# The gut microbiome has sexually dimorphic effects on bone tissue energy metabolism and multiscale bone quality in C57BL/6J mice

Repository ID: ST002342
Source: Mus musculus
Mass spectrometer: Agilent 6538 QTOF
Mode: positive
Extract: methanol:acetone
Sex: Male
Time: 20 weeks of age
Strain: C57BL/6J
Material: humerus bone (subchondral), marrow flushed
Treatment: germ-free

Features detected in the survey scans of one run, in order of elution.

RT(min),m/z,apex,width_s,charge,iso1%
15.70,295.188,1.2e3,34,-,-
15.70,215.083,1.2e3,7,-,-
15.70,321.236,8.4e2,11,-,-
15.72,123.135,1.2e3,127,-,-
15.76,158.972,1.5e3,16,-,-
15.79,285.271,1.9e3,22,-,-
15.79,276.886,1.1e3,22,-,-
15.81,245.095,1.6e3,40,-,-
15.81,168.951,1.6e3,18,-,-
15.81,214.136,1.4e3,27,-,-
15.81,117.931,1.2e3,10,-,-
15.81,305.239,8.4e2,14,-,-
15.83,239.234,1.6e3,11,-,-
15.83,297.164,1.5e3,110,-,-
15.85,126.124,2.0e3,132,-,-
15.85,142.945,1.7e3,131,-,-
15.85,262.918,1.3e3,31,-,-
15.88,243.936,1.1e3,20,-,-
15.97,217.103,3.5e3,18,-,-
15.97,126.965,1.6e3,15,-,-
15.97,193.991,1.4e3,14,-,-
15.97,288.918,1.1e3,11,-,-
15.97,178.903,7.6e2,12,-,-
15.99,138.994,1.8e3,48,-,-
15.99,114.955,1.8e3,16,-,-
15.99,204.889,1.4e3,15,-,-
15.99,161.977,1.3e3,7,-,-
15.99,296.888,9.6e2,7,-,-
16.01,215.083,1.2e3,12,-,-
16.01,114.088,1.1e3,7,-,-
16.04,294.896,2.2e3,15,-,-
16.04,128.948,1.7e3,14,-,-
16.04,102.127,1.4e3,60,-,-
16.04,164.992,1.2e3,22,-,-
16.04,425.210,1.0e3,25,-,-
16.04,149.042,9.9e2,18,-,-
16.06,100.928,2.3e3,23,-,-
16.06,164.925,1.7e3,105,-,-
16.06,146.077,1.1e3,11,-,-
16.10,138.097,5.1e3,16,-,-
16.13,138.101,5.4e3,44,-,-
16.13,114.914,1.2e3,16,-,-
16.13,117.931,1.1e3,11,-,-
16.13,100.074,1.1e3,15,-,-
16.17,108.957,3.1e3,67,-,-
16.17,140.915,1.2e3,34,-,-
16.17,114.010,8.9e2,10,-,-
16.19,114.088,1.1e3,18,-,-
16.22,244.915,2.8e3,112,-,-
16.22,285.276,2.2e3,30,-,-
16.22,137.106,2.1e3,80,-,-
16.22,114.918,1.2e3,14,-,-
16.24,100.085,8.0e2,27,-,-
16.26,123.966,2.4e3,11,-,-
16.26,243.936,1.5e3,20,-,-
16.26,110.974,1.4e3,15,-,-
16.26,126.961,1.0e3,5,-,-
16.31,161.977,1.6e3,8,-,-
16.31,1521.952,1.1e3,98,-,-
16.31,160.176,1.0e3,31,-,-
16.31,296.888,9.7e2,11,-,-
16.33,120.968,3.3e3,40,-,-
16.33,137.102,2.1e3,31,-,-
16.33,111.940,1.4e3,45,-,-
16.33,110.056,1.2e3,12,-,-
16.35,347.125,1.0e3,11,-,-
16.38,134.093,1.4e3,27,-,-
16.40,297.164,1.2e3,23,-,-
16.42,161.981,1.0e3,8,-,-
16.44,239.234,1.1e3,16,-,-
16.44,128.069,8.6e2,14,-,-
16.47,108.077,2.0e3,19,-,-
16.47,288.918,1.3e3,26,-,-
16.49,110.941,2.2e3,68,-,-
16.49,158.959,1.3e3,10,-,-
16.49,162.916,1.2e3,44,-,-
16.51,143.995,2.0e3,53,-,-
16.51,117.931,1.6e3,25,-,-
16.51,130.982,1.4e3,16,-,-
16.54,114.951,2.1e3,12,-,-
16.54,126.961,1.5e3,7,-,-
16.56,108.080,1.6e3,22,-,-
16.58,134.891,1.3e3,22,-,-
16.60,1259.932,1.8e3,477,-,-
16.60,105.940,1.4e3,37,-,-
16.63,267.113,1.2e3,15,-,-
16.65,160.176,1.3e3,23,-,-
16.67,193.972,1.2e3,40,-,-
16.67,146.077,8.7e2,7,-,-
16.67,130.978,7.6e2,12,-,-
16.69,175.915,1.2e3,19,-,-
16.72,168.946,1.8e3,15,-,-
16.72,250.174,1.1e3,16,-,-
16.76,130.155,1.7e3,86,-,-
16.76,218.915,1.6e3,76,-,-
16.76,106.062,1.4e3,309,-,-
16.76,134.093,1.3e3,18,-,-
16.76,204.884,1.2e3,10,-,-
16.76,120.949,1.0e3,27,-,-
16.79,239.234,9.8e2,10,-,-
16.79,102.007,8.7e2,11,-,-
16.81,240.953,1.9e3,72,-,-
16.81,184.883,1.2e3,20,-,-
16.81,425.210,1.1e3,44,-,-
16.83,231.905,1.9e3,19,-,-
16.83,231.249,1.2e3,12,-,-
16.85,142.945,1.5e3,27,-,-
16.85,126.062,1.1e3,12,-,-
16.85,124.152,7.5e2,14,-,-
16.88,226.901,2.1e3,71,-,-
16.88,109.099,1.5e3,18,-,-
16.88,295.188,1.4e3,22,-,-
16.88,110.974,1.4e3,20,-,-
16.88,240.958,1.3e3,12,-,-
16.90,114.955,2.5e3,38,-,-
16.90,158.976,1.9e3,10,-,-
16.90,161.977,1.7e3,65,-,-
16.90,142.949,1.4e3,16,-,-
16.90,291.187,9.3e2,14,-,-
16.92,136.996,4.0e3,27,-,-
16.92,285.271,3.0e3,18,-,-
16.92,231.900,1.6e3,12,-,-
16.94,108.961,2.1e3,10,-,-
16.94,297.164,1.1e3,19,-,-
16.97,198.909,1.7e3,60,-,-
16.97,134.891,1.3e3,8,-,-
16.97,130.922,1.3e3,12,-,-
16.97,173.076,1.1e3,15,-,-
16.99,100.932,2.7e3,11,-,-
16.99,118.907,1.7e3,12,-,-
16.99,105.008,1.4e3,11,-,-
16.99,239.234,1.4e3,10,-,-
16.99,152.901,1.2e3,8,-,-
17.06,105.940,1.8e3,26,-,-
17.06,149.042,1.6e3,31,-,-
17.06,128.960,1.2e3,5,-,-
17.08,231.905,2.0e3,56,-,-
17.08,305.154,1.8e3,14,-,-
17.08,193.923,1.5e3,23,-,-
17.10,141.957,3.6e3,20,-,-
17.15,158.946,1.6e3,27,-,-
17.15,276.886,1.6e3,14,-,-
17.15,126.997,1.6e3,90,-,-
17.15,110.056,1.3e3,26,-,-
17.17,295.188,9.5e2,15,-,-
17.19,126.124,2.0e3,106,-,-
17.19,120.952,1.6e3,12,-,-
17.19,215.119,1.5e3,40,-,-
17.19,124.036,8.5e2,10,-,-
17.22,269.129,9.1e2,22,-,-
17.24,217.103,4.2e3,72,-,-
17.24,201.883,1.1e3,14,-,-
17.24,266.954,1.1e3,11,-,-
17.26,102.127,1.6e3,15,-,-
17.26,204.884,1.2e3,15,-,-
17.26,105.001,1.1e3,14,-,-
17.26,146.077,9.4e2,11,-,-
17.28,111.940,1.7e3,16,-,-
17.31,138.101,4.3e3,37,-,-
17.31,168.933,4.2e3,95,-,-
17.31,108.957,3.1e3,41,-,-
17.31,305.148,1.6e3,10,-,-
17.33,420.832,1.6e3,16,-,-
17.33,245.095,1.2e3,31,-,-
17.33,342.231,1.2e3,44,-,-
17.35,381.291,2.3e3,69,-,-
17.35,176.986,9.2e2,12,-,-
17.38,148.906,1.9e3,143,-,-
17.38,218.915,1.4e3,25,-,-
17.38,215.083,1.3e3,12,-,-
17.40,132.099,1.6e3,41,-,-
17.40,112.987,1.2e3,31,-,-
17.42,120.968,4.0e3,45,-,-
17.44,161.981,1.6e3,14,-,-
17.44,193.972,1.4e3,50,-,-
17.44,124.036,9.7e2,15,-,-
17.49,143.991,1.4e3,15,-,-
17.49,100.074,1.3e3,7,-,-
17.49,120.078,1.2e3,19,-,-
17.49,305.154,1.2e3,7,-,-
17.51,100.939,2.4e3,27,-,-
17.51,120.949,1.8e3,20,-,-
17.51,205.905,1.3e3,12,-,-
17.51,297.164,1.3e3,8,-,-
17.53,134.940,1.6e3,105,-,-
17.53,231.249,1.2e3,48,-,-
17.56,126.957,2.3e3,18,-,-
17.58,305.148,1.4e3,10,-,-
17.58,193.923,1.2e3,18,-,-
17.60,137.958,2.5e3,8,-,-
17.60,158.972,2.4e3,87,-,-
17.60,120.952,1.7e3,12,-,-
17.63,107.006,3.0e3,52,-,-
17.63,301.134,2.2e3,30,-,-
17.63,295.188,1.4e3,25,-,-
17.67,248.893,1.3e3,18,-,-
17.67,204.884,1.2e3,11,-,-
17.69,110.956,1.6e3,12,-,-
17.69,137.102,1.4e3,12,-,-
17.69,178.903,1.4e3,11,-,-
17.69,132.099,1.3e3,26,-,-
17.72,217.097,3.8e3,20,-,-
17.74,100.074,1.9e3,15,-,-
17.74,266.954,1.4e3,15,-,-
17.76,198.909,1.6e3,117,-,-
17.76,150.933,1.4e3,12,-,-
17.78,244.915,3.6e3,158,-,-
17.78,99.998,2.4e3,227,-,-
17.78,285.271,2.2e3,25,-,-
17.81,106.047,2.1e3,430,-,-
17.81,218.915,1.3e3,27,-,-
17.81,297.164,1.1e3,18,-,-
17.83,208.911,1.3e3,40,-,-
17.85,236.851,1.4e3,14,-,-
17.87,267.113,1.6e3,16,-,-
17.87,126.062,1.3e3,30,-,-
17.87,120.078,1.0e3,25,-,-
17.90,285.276,2.8e3,128,-,-
17.90,110.956,1.7e3,12,-,-
17.90,305.154,1.7e3,20,-,-
17.90,111.011,1.5e3,16,-,-
17.90,149.042,1.4e3,50,-,-
17.94,105.008,1.4e3,27,-,-
17.97,168.951,3.0e3,202,-,-
17.97,215.119,1.8e3,22,-,-
17.97,277.210,1.2e3,12,-,-
17.97,205.905,1.2e3,22,-,-
17.97,172.861,1.2e3,15,-,-
17.99,174.143,2.6e3,136,-,-
17.99,133.004,1.6e3,23,-,-
17.99,305.148,1.5e3,16,-,-
17.99,194.903,1.0e3,14,-,-
17.99,134.988,1.0e3,14,-,-
18.01,111.940,1.9e3,12,-,-
18.01,220.860,1.2e3,14,-,-
18.03,158.959,2.3e3,79,-,-
18.03,178.024,1.9e3,60,-,-
18.03,123.135,9.5e2,29,-,-
18.06,118.907,4.0e3,132,-,-
18.06,126.961,2.4e3,14,-,-
18.06,204.884,1.6e3,10,-,-
18.10,111.943,1.9e3,60,-,-
18.10,305.154,1.4e3,29,-,-
18.10,425.210,1.4e3,25,-,-
18.10,164.925,9.2e2,8,-,-
18.12,220.947,1.3e3,10,-,-
18.12,149.935,1.2e3,5,-,-
18.15,158.972,2.5e3,19,-,-
18.17,193.991,1.7e3,129,-,-
18.19,126.965,2.5e3,19,-,-
18.19,161.977,2.4e3,68,-,-
18.19,132.936,1.4e3,18,-,-
18.22,217.097,4.5e3,16,-,-
18.22,240.958,1.9e3,10,-,-
18.24,108.077,1.2e3,22,-,-
18.26,110.956,1.9e3,12,-,-
18.26,305.239,1.4e3,23,-,-
18.26,297.164,1.4e3,15,-,-
18.26,111.011,1.2e3,20,-,-
18.28,158.976,2.5e3,10,-,-
18.28,149.905,1.3e3,10,-,-
18.28,420.839,1.0e3,11,-,-
18.31,142.945,1.7e3,23,-,-
18.31,120.903,1.3e3,16,-,-
18.33,193.923,2.4e3,15,-,-
18.33,270.912,2.0e3,135,-,-
18.33,162.912,1.4e3,14,-,-
18.33,231.249,1.3e3,19,-,-
18.35,240.953,2.1e3,108,-,-
18.35,193.972,1.8e3,10,-,-
18.35,208.906,1.6e3,31,-,-
18.37,220.932,2.1e3,148,-,-
18.37,130.982,1.8e3,16,-,-
18.37,142.958,1.6e3,34,-,-
18.37,110.067,1.5e3,69,-,-
18.37,121.968,1.4e3,12,-,-
18.40,111.943,2.6e3,18,-,-
18.40,105.011,1.4e3,14,-,-
18.40,381.291,1.2e3,18,-,-
18.42,147.028,3.6e3,75,-,-
18.42,158.972,2.7e3,11,-,-
18.42,132.063,2.4e3,151,-,-
18.42,204.889,2.1e3,10,-,-
18.42,226.901,1.6e3,15,-,-
18.44,138.994,3.3e3,153,-,-
18.44,120.952,1.9e3,23,-,-
18.44,113.939,1.5e3,15,-,-
18.44,126.997,1.4e3,22,-,-
18.47,143.995,1.7e3,20,-,-
18.47,100.074,1.6e3,20,-,-
18.51,193.928,3.4e3,30,-,-
18.51,201.883,1.6e3,64,-,-
18.51,209.978,1.3e3,12,-,-
18.56,150.933,2.0e3,41,-,-
18.58,130.998,3.3e3,204,-,-
18.58,123.007,2.9e3,222,-,-
18.58,102.951,2.3e3,45,-,-
18.60,124.963,4.7e3,108,-,-
18.60,285.271,2.5e3,11,-,-
18.62,174.143,2.5e3,12,-,-
18.62,139.002,2.2e3,8,-,-
18.62,138.961,1.9e3,71,-,-
18.62,305.148,1.3e3,29,-,-
18.65,124.012,2.3e3,121,-,-
18.65,134.988,1.5e3,15,-,-
18.65,132.099,1.5e3,41,-,-
18.65,172.856,1.4e3,15,-,-
18.67,137.000,4.8e3,12,-,-
18.67,149.935,1.6e3,22,-,-
18.67,1559.919,1.6e3,11,-,-
18.67,266.954,1.2e3,22,-,-
18.69,115.975,3.7e3,202,-,-
18.69,220.875,1.0e3,8,-,-
18.71,110.941,5.9e3,155,-,-
18.71,128.948,3.5e3,112,-,-
18.71,126.965,2.1e3,15,-,-
18.71,204.884,1.9e3,12,-,-
18.71,105.008,1.7e3,16,-,-
18.74,158.972,2.7e3,50,-,-
18.74,120.903,1.3e3,18,-,-
18.76,150.912,2.3e3,150,-,-
18.76,285.271,2.0e3,12,-,-
18.76,132.936,1.3e3,12,-,-
18.78,123.027,1.7e3,40,-,-
18.78,133.004,1.6e3,20,-,-
18.78,226.901,1.5e3,14,-,-
18.81,192.937,4.8e3,199,-,-
18.81,134.891,3.4e3,94,-,-
18.81,204.889,1.5e3,12,-,-
18.83,208.906,1.8e3,20,-,-
18.85,108.957,4.0e3,67,-,-
18.87,201.883,2.5e3,44,-,-
18.87,193.991,2.3e3,26,-,-
18.87,120.949,2.1e3,34,-,-
18.92,133.924,3.5e3,120,-,-
18.92,138.101,2.5e3,34,-,-
18.92,100.074,1.8e3,12,-,-
18.92,143.995,1.3e3,12,-,-
18.92,104.051,9.9e2,40,-,-
18.94,217.103,4.0e3,12,-,-
18.94,128.960,2.1e3,10,-,-
18.94,126.961,1.9e3,15,-,-
18.94,301.134,1.9e3,57,-,-
18.96,181.981,6.6e3,219,-,-
18.96,116.992,3.0e3,123,-,-
18.96,231.905,1.3e3,22,-,-
18.96,209.978,1.2e3,26,-,-
18.96,1521.970,1.1e3,11,-,-
18.99,123.027,1.5e3,34,-,-
19.01,124.963,5.2e3,150,-,-
19.01,114.955,4.9e3,142,-,-
19.01,191.938,2.3e3,72,-,-
19.01,114.914,1.8e3,35,-,-
19.03,295.188,1.6e3,12,-,-
19.06,230.884,5.5e3,174,-,-
19.08,113.939,1.4e3,20,-,-
19.12,112.987,1.7e3,56,-,-
19.12,143.995,1.6e3,5,-,-
19.15,122.946,5.8e3,236,-,-
19.15,116.973,4.7e3,102,-,-
19.15,158.946,2.4e3,163,-,-
19.15,120.952,1.7e3,20,-,-
19.15,105.940,1.5e3,11,-,-
19.15,266.954,1.3e3,5,-,-
19.17,217.097,3.7e3,19,-,-
19.17,175.915,2.9e3,133,-,-
19.17,126.965,2.2e3,44,-,-
19.17,172.856,2.0e3,35,-,-
19.19,148.906,1.6e3,25,-,-
19.21,246.857,2.8e3,75,-,-
19.21,158.963,1.7e3,12,-,-
19.21,161.981,1.6e3,18,-,-
19.21,120.078,1.4e3,12,-,-
19.21,381.291,1.3e3,34,-,-
19.21,118.991,1.0e3,8,-,-
19.24,301.134,1.9e3,35,-,-
19.24,149.042,1.8e3,33,-,-
19.26,110.005,3.9e3,185,-,-
19.26,102.951,2.1e3,38,-,-
19.26,126.997,1.8e3,14,-,-
19.26,110.067,1.6e3,56,-,-
19.26,243.936,1.1e3,8,-,-
19.28,220.932,2.0e3,91,-,-
19.28,126.961,1.8e3,10,-,-
19.28,162.912,1.3e3,8,-,-
19.28,162.903,1.1e3,18,-,-
19.31,164.992,3.1e3,131,-,-
19.31,142.958,1.7e3,23,-,-
19.33,174.143,2.2e3,49,-,-
19.33,111.943,2.1e3,42,-,-
19.33,120.949,1.8e3,15,-,-
19.33,231.900,1.5e3,27,-,-
19.35,138.961,1.2e3,19,-,-
19.35,295.188,1.1e3,15,-,-
19.37,147.087,2.0e3,53,-,-
19.37,105.008,1.8e3,27,-,-
19.40,176.986,1.8e3,69,-,-
19.44,108.957,4.1e3,33,-,-
19.44,138.097,2.6e3,49,-,-
19.44,193.923,2.4e3,31,-,-
